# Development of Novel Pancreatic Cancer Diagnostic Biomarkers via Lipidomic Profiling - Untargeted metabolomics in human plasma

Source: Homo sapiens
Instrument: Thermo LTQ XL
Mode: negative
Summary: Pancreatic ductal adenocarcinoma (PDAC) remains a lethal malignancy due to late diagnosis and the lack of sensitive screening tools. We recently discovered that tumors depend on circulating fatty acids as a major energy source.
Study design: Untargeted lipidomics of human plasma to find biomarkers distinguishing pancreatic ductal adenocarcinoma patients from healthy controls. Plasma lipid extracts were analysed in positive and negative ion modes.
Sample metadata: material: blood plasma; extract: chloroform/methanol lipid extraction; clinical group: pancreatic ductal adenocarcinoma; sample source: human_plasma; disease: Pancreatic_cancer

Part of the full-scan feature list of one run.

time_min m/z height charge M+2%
12.57 285.2 4.4e4 - -
12.62 215.2 4.6e4 - -
12.76 243.2 4.5e4 - -
12.83 213.0 2.7e4 - -
12.93 686.6 3.2e4 - -
13.03 684.6 1.3e5 1 -
13.03 694.6 5.2e4 1 -
13.03 711.6 3.4e4 - -
13.13 243.2 3.9e4 - -
13.20 187.1 5.1e4 - -
13.25 187.1 5.8e4 - -
13.55 213.0 3.0e4 - -
13.58 187.1 6.0e4 - -
13.80 243.2 4.9e4 - -
13.90 187.1 5.4e4 - -
13.90 243.2 4.8e4 - -
13.90 139.0 3.9e4 - -
14.00 313.3 3.2e4 - -
14.00 159.1 3.0e4 - -
14.01 213.0 2.7e4 - -
14.14 215.2 4.2e4 - -
14.43 187.1 5.2e4 - -
14.43 213.0 2.5e4 - -
14.63 243.2 4.1e4 - -
14.78 187.1 5.1e4 - -
15.13 243.2 4.2e4 - -
15.20 313.3 2.5e4 - -
15.32 243.2 4.1e4 - -
15.32 213.0 2.8e4 - -
15.46 227.0 2.7e4 - -
15.57 213.0 2.4e4 - -
15.76 213.0 2.7e4 - -
15.96 213.0 2.6e4 - -
16.32 201.1 5.3e4 - -
16.32 243.2 4.4e4 - -
16.33 187.1 5.5e4 - -
16.33 213.0 2.7e4 - -
16.59 227.0 1.4e4 - -
16.96 229.2 2.2e4 - -
17.06 213.0 1.6e4 - -
17.14 119.9 6.1e4 - -
17.14 121.9 2.1e4 - -
17.18 147.0 1.0e5 - -
17.24 94.9 2.4e4 - -
17.29 296.9 2.4e4 - -
17.40 249.0 3.4e5 - -
17.40 238.9 1.7e5 - -
17.40 316.9 1.5e5 - -
17.40 170.9 1.2e5 - -
17.40 306.9 1.1e5 - -
17.40 105.0 8.7e4 - -
17.42 378.9 5.8e4 - -
17.43 295.0 1.2e5 - -
17.43 310.9 1.2e5 - -
17.43 362.9 7.2e4 - -
17.46 227.0 2.5e5 - -
17.50 273.0 8.2e4 - -
17.51 159.0 4.6e5 1 18
17.51 148.9 1.7e5 - -
17.51 288.9 1.7e5 - -
17.51 216.9 1.2e5 - -
17.51 304.9 9.5e4 - -
17.51 278.9 8.7e4 - -
17.51 150.9 6.8e4 - -
17.52 166.9 8.6e4 - -
17.52 191.9 7.0e4 - -
17.57 300.9 6.9e4 - -
17.61 91.0 2.5e5 - -
17.61 154.9 7.5e4 - -
17.74 139.0 5.0e4 - -
17.75 91.0 2.0e5 - -
17.86 119.9 1.5e5 - -
17.86 147.0 1.4e5 - -
17.91 94.9 8.0e4 - -
17.91 92.9 7.1e4 - -
18.02 91.0 3.2e5 - -
18.09 169.0 5.0e4 - -
18.24 91.0 1.6e6 - -
18.45 91.0 6.4e5 - -
18.46 89.0 5.8e4 - -
18.62 91.0 6.6e5 - -
18.76 89.0 6.8e4 - -
18.81 91.0 1.2e6 - -
18.95 91.0 5.8e5 - -
19.13 89.0 7.5e4 - -
19.14 91.0 5.7e5 - -
19.27 119.9 5.9e4 - -
19.47 91.0 8.7e5 - -
19.47 169.0 5.7e4 - -
19.57 91.0 6.3e5 - -
19.61 119.9 4.6e4 - -
19.72 91.0 7.4e5 - -
19.72 132.9 6.0e4 - -
19.80 132.9 5.9e4 - -
